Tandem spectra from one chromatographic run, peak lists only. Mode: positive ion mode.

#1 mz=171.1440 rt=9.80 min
100.1090 (100), 171.1437 (92), 89.0682 (79), 72.0422 (73), 55.0528 (20), 83.0829 (20), 113.1040 (14), 111.0883 (10), 154.1294 (8), 60.0540 (7), 72.0786 (7), 58.0636 (5), 97.1100 (5), 88.9597 (4)

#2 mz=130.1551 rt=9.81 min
130.1550 (100), 88.1093 (34), 74.0941 (13), 57.0683 (9), 72.0786 (6), 85.0735 (5), 59.0587 (2), 87.0014 (2), 70.0629 (2), 112.0472 (2), 86.0937 (2), 113.9616 (1), 55.0528 (1), 63.0794 (1)

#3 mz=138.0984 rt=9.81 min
56.0480 (100), 138.0982 (95), 97.0729 (42), 121.0721 (23), 95.0573 (15), 80.0469 (12), 96.0527 (12), 83.0578 (12), 97.0366 (11), 68.0474 (9), 70.0631 (9), 69.0426 (8), 94.0622 (8), 81.0421 (8)

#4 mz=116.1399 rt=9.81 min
116.1398 (100), 98.0934 (95), 74.0941 (43), 70.0630 (13), 81.0674 (12), 72.0785 (5), 71.0833 (5), 56.0480 (4), 79.0516 (4), 57.0683 (3), 55.0527 (3), 73.0817 (2), 60.0426 (1), 58.0634 (1)

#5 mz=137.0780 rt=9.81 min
96.0527 (100), 137.0778 (61), 55.0277 (37), 69.0427 (30), 97.0606 (23), 95.0575 (21), 79.0266 (17), 110.0680 (16), 83.0577 (13), 59.0587 (12), 55.0402 (9), 67.0271 (8), 68.0475 (6), 108.0520 (6)

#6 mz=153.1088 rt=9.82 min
112.0835 (100), 153.1087 (60), 110.0679 (42), 136.0827 (33), 70.0630 (29), 111.0882 (28), 95.0575 (21), 85.0734 (20), 111.0762 (18), 71.0583 (13), 68.0474 (12), 109.0728 (7), 54.0324 (5), 59.0587 (5)

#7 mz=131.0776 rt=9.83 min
85.0733 (100), 88.0014 (22), 87.0014 (15), 89.1127 (10), 86.0936 (10), 97.0065 (10), 88.1094 (8), 115.9602 (5), 75.0977 (5), 62.9274 (5), 117.0632 (4), 57.0684 (4)

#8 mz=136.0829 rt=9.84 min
136.0827 (100), 109.0727 (38), 91.0514 (35), 95.0575 (33), 96.0652 (17), 54.0322 (8), 68.0474 (6), 119.0312 (4), 95.0450 (4), 109.0074 (4)

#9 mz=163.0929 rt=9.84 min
54.0324 (100), 122.0675 (72), 81.0422 (67), 82.0500 (65), 163.0926 (27), 123.0753 (24), 95.0575 (12), 136.0830 (11), 140.0775 (4), 97.0727 (4), 68.0474 (3), 155.1174 (2)

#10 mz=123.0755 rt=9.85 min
82.0500 (100), 123.0765 (37), 83.0578 (10), 81.0422 (6), 96.0652 (5), 95.0576 (2), 95.0827 (2), 107.0571 (2), 120.9480 (1), 106.8609 (1), 100.8941 (1), 62.0696 (1)

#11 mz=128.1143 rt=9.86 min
111.0882 (100), 70.0629 (69), 85.0736 (38), 128.1142 (13), 59.0587 (12), 86.0576 (8), 63.0685 (5), 124.0599 (5), 61.9249 (5)

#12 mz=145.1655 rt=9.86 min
121.9624 (100), 62.9273 (44), 100.1090 (34), 103.9523 (6), 72.0785 (3), 131.9578 (3), 55.0527 (2), 122.9663 (2), 80.9371 (1)

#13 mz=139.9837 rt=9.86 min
98.0683 (100), 58.0636 (60), 122.0674 (38), 83.0577 (21), 70.0630 (19), 58.0272 (16), 99.0522 (15), 97.0729 (12), 81.0423 (11), 123.0880 (10), 71.0584 (9), 116.9683 (9), 95.0576 (8), 69.0678 (7)

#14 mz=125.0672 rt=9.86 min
125.0671 (100), 97.0729 (19), 83.0577 (11), 56.0480 (8), 82.0624 (5)

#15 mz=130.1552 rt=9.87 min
130.1550 (100), 88.1093 (35), 57.0684 (11), 74.0942 (10), 72.0785 (2), 87.0013 (2), 86.0936 (1), 59.0590 (1), 70.0628 (1), 84.0781 (1), 99.9346 (1)

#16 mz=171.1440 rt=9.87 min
171.1438 (100), 72.0421 (89), 89.0682 (87), 100.1090 (86), 55.0528 (23), 83.0828 (21), 72.0785 (14), 60.0539 (13), 113.1037 (11), 154.1296 (8), 67.9066 (5), 76.0611 (5), 85.0739 (5)

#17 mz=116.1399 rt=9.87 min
116.1398 (100), 98.0934 (98), 74.0941 (45), 81.0673 (14), 70.0630 (11), 71.0834 (6), 72.0783 (6), 56.0480 (3), 55.0528 (3), 79.0517 (3), 57.0683 (3), 73.0818 (2), 58.0634 (1), 71.0470 (1)

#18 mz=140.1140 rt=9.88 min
58.0636 (100), 83.0578 (42), 98.0683 (41), 140.1135 (23), 70.0630 (20), 116.9683 (19), 122.0674 (18), 123.0879 (17), 97.0731 (14), 55.0276 (12), 69.0679 (11), 72.0785 (10), 58.0271 (7), 96.0777 (7)

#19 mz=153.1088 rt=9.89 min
112.0835 (100), 153.1086 (44), 70.0629 (39), 111.0882 (32), 95.0574 (29), 110.0679 (26), 85.0734 (20), 136.0827 (19), 111.0759 (19), 71.0583 (14), 68.0474 (10), 126.0984 (7), 69.0426 (6), 59.0587 (6)

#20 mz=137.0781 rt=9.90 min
96.0527 (100), 137.0778 (69), 55.0276 (33), 110.0680 (29), 69.0426 (29), 97.0605 (19), 79.0266 (17), 59.0588 (17), 83.0576 (11), 55.0401 (9), 95.0573 (8), 56.0353 (8), 120.0520 (8), 110.0754 (6)

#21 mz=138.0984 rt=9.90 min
138.0983 (100), 56.0480 (82), 97.0731 (27), 95.0575 (18), 121.0722 (15), 97.0368 (9), 80.0469 (8), 94.0622 (8), 96.0527 (8), 83.0577 (8), 82.0625 (7), 70.0629 (7), 81.0422 (5), 69.0426 (5)

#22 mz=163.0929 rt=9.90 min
54.0324 (100), 122.0675 (96), 81.0422 (83), 82.0500 (80), 163.0927 (40), 123.0753 (33), 136.0827 (14), 95.0573 (12), 140.0781 (7), 97.0730 (6), 146.0669 (2), 68.0476 (2), 105.0415 (2), 98.0681 (2)

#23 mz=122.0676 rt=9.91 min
122.0675 (100), 81.0422 (34), 54.0324 (12), 82.0500 (9), 95.0575 (8), 105.0665 (1), 68.0473 (1), 104.0676 (1), 56.0480 (1), 85.9727 (1), 107.0696 (1), 105.0421 (1), 77.9654 (1), 56.0606 (1)

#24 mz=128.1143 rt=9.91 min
111.0882 (100), 70.0630 (50), 85.0733 (30), 128.1142 (13), 59.0587 (8), 58.0635 (3), 86.0573 (2), 60.0426 (2), 83.0578 (2), 84.0781 (1), 86.0685 (1), 87.0888 (1)

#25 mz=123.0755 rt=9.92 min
82.0500 (100), 123.0764 (22), 83.0577 (4), 81.0422 (3), 96.0652 (2), 107.0571 (1), 97.0730 (1)

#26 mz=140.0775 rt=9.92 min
98.0682 (100), 122.0675 (41), 140.0774 (33), 58.0636 (33), 99.0521 (18), 58.0271 (17), 97.0731 (14), 83.0577 (13), 123.0878 (13), 99.0886 (9), 70.0631 (9), 82.0626 (9), 56.0481 (7), 99.0715 (6)

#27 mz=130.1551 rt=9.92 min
130.1550 (100), 88.1093 (36), 74.0941 (12), 57.0684 (11), 72.0785 (8), 85.0735 (4), 59.0587 (3), 112.0473 (2), 87.0014 (1), 70.0630 (1), 113.1039 (1), 86.0938 (1), 113.0678 (1), 74.0215 (1)

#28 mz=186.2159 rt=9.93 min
186.2158 (100), 130.1549 (22), 57.0683 (10), 74.0940 (6), 119.9717 (2), 116.9480 (2), 121.9621 (1), 163.0860 (1)

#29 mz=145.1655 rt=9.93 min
121.9624 (100), 62.9272 (33), 100.1090 (29), 103.9523 (5), 72.0785 (2), 131.9574 (2), 55.0528 (2), 122.9659 (2)

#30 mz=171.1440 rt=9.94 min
72.0421 (100), 89.0681 (92), 100.1090 (92), 171.1438 (88), 83.0829 (26), 55.0527 (21), 113.1037 (12), 154.1293 (9), 111.0882 (9), 72.0786 (8), 90.8845 (5), 59.0588 (5)

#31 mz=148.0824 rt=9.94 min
148.0823 (100), 107.0571 (53), 66.0319 (23), 105.0666 (10), 67.0270 (10), 123.9603 (8), 124.9638 (8), 64.9252 (5), 125.0673 (5), 66.0192 (4), 108.0650 (3), 115.0542 (3), 51.9979 (2)

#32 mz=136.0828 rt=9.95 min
136.0828 (100), 109.0728 (59), 95.0574 (58), 96.0653 (31), 68.0474 (19), 91.0516 (17), 54.0324 (8), 119.0315 (3), 93.0418 (3), 107.0570 (2), 69.0427 (2), 84.0847 (2)

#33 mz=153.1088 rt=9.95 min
112.0834 (100), 70.0630 (54), 110.0678 (43), 153.1089 (40), 95.0574 (39), 111.0881 (33), 136.0826 (28), 85.0733 (24), 71.0581 (22), 111.0758 (18), 68.0473 (17), 69.0424 (9), 54.0323 (9), 59.0588 (7)

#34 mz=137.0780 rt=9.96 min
96.0525 (100), 137.0775 (65), 55.0276 (27), 110.0677 (22), 69.0426 (22), 79.0266 (19), 97.0602 (19), 59.0587 (16), 95.0574 (15), 83.0577 (10), 110.0753 (8), 120.0524 (6), 55.0401 (6), 108.0517 (6)

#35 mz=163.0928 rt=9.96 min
122.0675 (100), 54.0324 (73), 82.0500 (67), 81.0422 (63), 163.0927 (50), 123.0753 (43), 136.0828 (20), 140.0773 (8), 95.0574 (8), 97.0730 (5), 98.0681 (3), 121.0722 (2), 146.0662 (1), 68.0475 (1)

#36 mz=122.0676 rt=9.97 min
122.0675 (100), 81.0422 (38), 54.0324 (15), 95.0573 (10), 82.0499 (7), 105.0415 (3), 68.0474 (3), 104.0674 (2), 56.0480 (1), 82.0455 (1), 105.0663 (1), 57.0205 (1), 55.9335 (1), 59.8883 (1)

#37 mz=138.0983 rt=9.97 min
138.0982 (100), 56.0480 (51), 97.0730 (23), 121.0724 (18), 95.0574 (10), 96.0525 (8), 97.0366 (8), 80.0468 (6), 82.0623 (6), 81.0421 (6), 94.0622 (5), 70.0630 (5), 111.0880 (4), 83.0577 (4)

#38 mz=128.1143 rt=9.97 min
111.0882 (100), 70.0630 (74), 85.0734 (26), 128.1143 (10), 59.0588 (9), 86.0573 (3), 84.0781 (2), 58.0635 (2), 60.0427 (2), 87.0890 (2), 53.0373 (1)

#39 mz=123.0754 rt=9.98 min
82.0500 (100), 123.0764 (15), 83.0576 (4), 81.0422 (4), 96.0653 (2), 54.0324 (2), 55.0276 (1)

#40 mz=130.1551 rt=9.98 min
130.1551 (100), 88.1093 (35), 74.0941 (12), 57.0684 (10), 72.0785 (8), 85.0732 (4), 86.0936 (2), 87.0013 (2), 113.0676 (2), 59.0586 (2), 55.0527 (2), 112.0473 (1), 87.0892 (1), 70.0629 (1)

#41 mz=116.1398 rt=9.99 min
98.0934 (100), 116.1398 (90), 74.0941 (45), 81.0674 (14), 70.0630 (14), 71.0834 (7), 72.0785 (4), 55.0529 (4), 57.0684 (4), 56.0481 (4), 79.0517 (3), 98.0682 (2), 73.0817 (1), 71.0469 (1)

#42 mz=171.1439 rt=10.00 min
100.1090 (100), 72.0422 (92), 171.1438 (92), 89.0681 (91), 55.0528 (30), 83.0829 (24), 113.1035 (13), 111.0884 (11), 112.0722 (9), 72.0786 (9), 154.1286 (7), 142.8785 (6), 128.8709 (6), 85.0734 (6)

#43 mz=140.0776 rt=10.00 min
58.0635 (100), 98.0682 (98), 122.0676 (43), 140.0776 (37), 83.0576 (28), 70.0630 (18), 58.0272 (14), 99.0522 (14), 69.0679 (12), 116.9683 (12), 123.0875 (11), 97.0731 (11), 55.0276 (10), 82.0623 (10)

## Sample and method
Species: Mus musculus
Acquired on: Q Exactive
Dataset: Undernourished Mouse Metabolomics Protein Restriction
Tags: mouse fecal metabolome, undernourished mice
